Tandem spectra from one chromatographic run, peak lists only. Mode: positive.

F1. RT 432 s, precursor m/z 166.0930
(84.0464;10)
(85.0421;12)
(96.0740;12)
(107.9681;9)
(124.0548;11)
(124.0865;100)
(125.0889;26)
(148.0893;21)
(150.0646;20)

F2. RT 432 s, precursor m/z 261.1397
(97.0994;67)
(159.0815;54)
(189.0759;85)
(189.0945;100)
(220.0705;64)

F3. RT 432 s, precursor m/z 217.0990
(175.0860;49)
(189.0851;100)

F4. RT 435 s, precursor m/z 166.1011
(121.0623;5)
(123.0653;6)
(124.0863;100)
(125.0669;5)
(125.0887;6)
(133.0656;5)
(142.9653;6)
(148.0845;4)
(150.0627;6)

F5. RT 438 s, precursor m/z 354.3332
(75.0262;12)
(77.0024;20)
(78.0057;10)
(79.0271;10)
(89.0727;15)
(95.0136;21)
(97.0990;7)
(99.0633;7)
(101.0423;7)
(113.1328;10)
(115.0568;7)
(117.0717;8)
(131.0893;18)
(134.1112;11)
(142.9482;9)
(147.0656;7)
(147.0863;9)
(149.0786;7)
(177.1312;6)
(207.2150;8)
(243.0181;7)
(258.8597;7)
(260.8482;6)
(293.1980;7)
(295.1535;11)
(296.1478;7)
(313.3011;22)
(314.2948;13)
(330.9452;7)
(331.3072;100)
(332.3097;12)
(333.3173;14)
(338.3347;11)
(349.3104;7)
(350.3192;9)
(352.2701;8)

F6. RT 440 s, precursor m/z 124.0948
(84.0434;100)
(105.0325;67)

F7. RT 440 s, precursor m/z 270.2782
(107.0860;10)
(208.0921;5)
(210.0968;7)
(228.2308;21)
(230.1376;6)
(260.7315;8)
(270.2818;100)

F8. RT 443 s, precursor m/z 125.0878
(83.0622;100)

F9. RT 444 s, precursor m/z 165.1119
(79.0208;7)
(122.0618;6)
(124.0860;100)
(136.0487;5)
(148.0899;8)
(165.1140;21)

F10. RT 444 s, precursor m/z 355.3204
(75.0244;15)
(77.0029;26)
(85.0487;9)
(95.0139;17)
(103.0603;8)
(113.0754;11)
(117.0752;22)
(128.0965;9)
(129.0711;7)
(131.0865;18)
(147.0833;26)
(148.0834;7)
(152.0011;7)
(153.0890;7)
(163.1138;9)
(195.1352;9)
(214.0987;7)
(215.1417;7)
(228.1005;8)
(243.2118;7)
(295.2907;9)
(296.2890;7)
(313.2967;46)
(326.0388;5)
(331.2997;100)
(332.3030;32)
(333.2892;7)
(338.2945;5)
(338.3468;9)
(349.3246;8)
(350.3166;5)
(353.2783;20)

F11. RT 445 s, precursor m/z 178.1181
(91.0545;7)
(101.0453;4)
(119.0470;20)
(137.0824;4)
(148.0843;4)
(178.1217;100)

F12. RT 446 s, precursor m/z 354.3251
(75.0258;11)
(77.0039;5)
(79.0012;5)
(79.0186;5)
(89.0399;5)
(95.0159;5)
(99.1158;5)
(107.0498;6)
(113.0285;7)
(113.0770;6)
(117.0708;10)
(118.0728;8)
(121.0490;5)
(131.0870;19)
(147.0872;15)
(153.1085;8)
(155.1245;4)
(161.0972;6)
(166.9315;5)
(171.9843;9)
(186.1279;7)
(187.1528;4)
(256.2154;6)
(313.2997;16)
(314.2984;22)
(331.2682;6)
(331.3000;100)
(332.2589;5)
(332.3093;6)
(338.3410;8)
(349.3111;10)

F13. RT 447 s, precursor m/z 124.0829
(83.0606;1)
(84.0436;3)
(106.0612;1)
(124.0862;100)

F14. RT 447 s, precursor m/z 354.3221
(77.0036;14)
(85.0461;13)
(87.0418;8)
(90.0451;7)
(99.0617;12)
(107.0534;12)
(111.0621;9)
(125.1315;8)
(135.0850;9)
(143.0885;9)
(145.0657;9)
(147.0831;9)
(189.1183;5)
(195.1382;9)
(220.8952;10)
(230.1518;9)
(246.1754;7)
(255.2065;6)
(295.2759;7)
(296.2756;5)
(313.2921;18)
(314.2854;8)
(331.2992;100)
(331.6953;5)
(332.2611;5)
(332.3143;6)
(333.2894;7)
(336.2980;10)
(349.3109;6)
(352.1670;6)

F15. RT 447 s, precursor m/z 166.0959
(83.0608;5)
(124.0868;100)
(166.0968;91)

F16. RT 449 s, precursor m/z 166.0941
(84.0374;4)
(85.0364;9)
(97.0430;5)
(107.0858;5)
(124.0858;68)
(125.0749;18)
(125.9633;11)
(126.0829;4)
(148.0788;10)
(166.0980;100)

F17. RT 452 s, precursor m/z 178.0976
(119.0463;100)
(120.0464;12)
(136.0850;18)
(137.1081;13)

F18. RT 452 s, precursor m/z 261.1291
(124.1223;7)
(197.0842;7)
(218.1284;13)
(261.1299;100)

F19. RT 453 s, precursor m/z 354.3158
(77.0024;10)
(85.0454;7)
(85.1030;8)
(95.0861;11)
(99.0634;7)
(100.0640;8)
(111.0626;8)
(116.0589;6)
(117.0674;6)
(119.0684;8)
(124.0891;6)
(131.0904;8)
(135.0778;9)
(147.0804;7)
(180.1858;8)
(209.1313;8)
(219.8745;8)
(268.1267;6)
(287.2412;5)
(313.2881;9)
(314.2923;9)
(329.2384;5)
(331.3020;100)
(332.3011;22)
(333.0291;8)
(333.2928;14)
(338.3459;9)
(349.0728;13)
(349.3131;12)
(352.2067;6)
(354.3190;49)

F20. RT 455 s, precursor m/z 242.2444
(84.0792;9)
(85.0857;12)
(85.1015;9)
(154.0771;9)
(184.8912;6)
(198.0765;7)
(238.7569;7)
(242.2461;100)

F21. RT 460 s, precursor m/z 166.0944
(83.0617;6)
(107.0567;4)
(124.0865;66)
(125.0877;17)
(137.1290;4)
(138.1073;5)
(166.0977;100)

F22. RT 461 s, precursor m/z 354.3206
(75.0257;21)
(77.0036;6)
(101.0409;9)
(107.0540;8)
(111.0648;23)
(111.1114;9)
(113.0645;7)
(113.0826;14)
(114.0821;7)
(121.0676;8)
(129.0751;8)
(131.0359;6)
(131.0940;11)
(132.0933;7)
(135.0831;18)
(145.1004;8)
(147.0841;28)
(148.0730;10)
(161.0954;6)
(187.1099;7)
(193.0978;8)
(196.8268;7)
(255.1330;7)
(259.2120;11)
(267.1375;7)
(295.2753;13)
(313.2900;23)
(314.2937;9)
(329.2792;7)
(330.1901;6)
(331.3015;99)
(332.2946;19)
(336.3294;7)
(348.3383;6)
(349.3186;13)
(354.3176;100)

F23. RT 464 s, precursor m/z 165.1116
(107.0598;7)
(109.0666;6)
(124.0870;100)
(125.0880;10)
(148.0889;12)
(152.9977;6)
(165.1133;27)

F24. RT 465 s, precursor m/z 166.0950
(107.0605;4)
(124.0846;63)
(124.1378;4)
(125.0787;3)
(127.0476;5)
(136.0893;5)
(137.0954;5)
(142.9664;4)
(148.0882;5)
(149.0774;8)
(166.0972;100)

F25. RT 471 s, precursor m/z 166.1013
(85.0367;5)
(110.0480;4)
(124.0856;73)
(125.0934;14)
(140.9490;8)
(148.0869;12)
(150.0682;6)
(151.0118;5)
(166.0977;100)

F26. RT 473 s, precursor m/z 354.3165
(75.0261;7)
(77.0079;5)
(93.0413;6)
(117.0708;7)
(119.0856;5)
(131.0884;6)
(147.0798;8)
(167.1776;4)
(191.1866;4)
(204.8901;4)
(249.2319;5)
(290.0019;5)
(313.2898;23)
(314.2867;7)
(331.3012;100)
(332.3060;15)
(333.2977;5)
(334.0923;5)
(349.3085;6)
(350.2930;4)
(354.3146;37)

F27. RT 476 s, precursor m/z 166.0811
(121.0474;8)
(123.0793;7)
(124.0850;100)
(125.0851;8)
(126.0759;5)
(142.9620;6)

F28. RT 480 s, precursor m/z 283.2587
(97.0652;64)
(99.1139;42)
(102.0911;36)
(107.0860;47)
(123.0775;38)
(129.0880;35)
(149.0178;55)
(222.1505;60)
(225.1170;45)
(227.1967;49)
(231.1725;35)
(241.8504;49)
(245.1397;100)
(258.9199;75)
(281.2453;55)

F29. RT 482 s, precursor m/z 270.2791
(93.0715;7)
(177.1020;11)
(187.1317;5)
(190.0959;8)
(211.2119;8)
(241.0035;8)
(254.2483;7)
(268.1788;6)
(270.2807;100)

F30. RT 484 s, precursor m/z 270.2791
(83.0880;11)
(97.1017;8)
(140.1430;8)
(253.2791;10)
(270.2760;100)

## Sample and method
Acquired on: maXis
Study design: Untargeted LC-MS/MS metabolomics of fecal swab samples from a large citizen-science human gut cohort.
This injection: run type: blank
Dataset: AmericanGut3K dataset
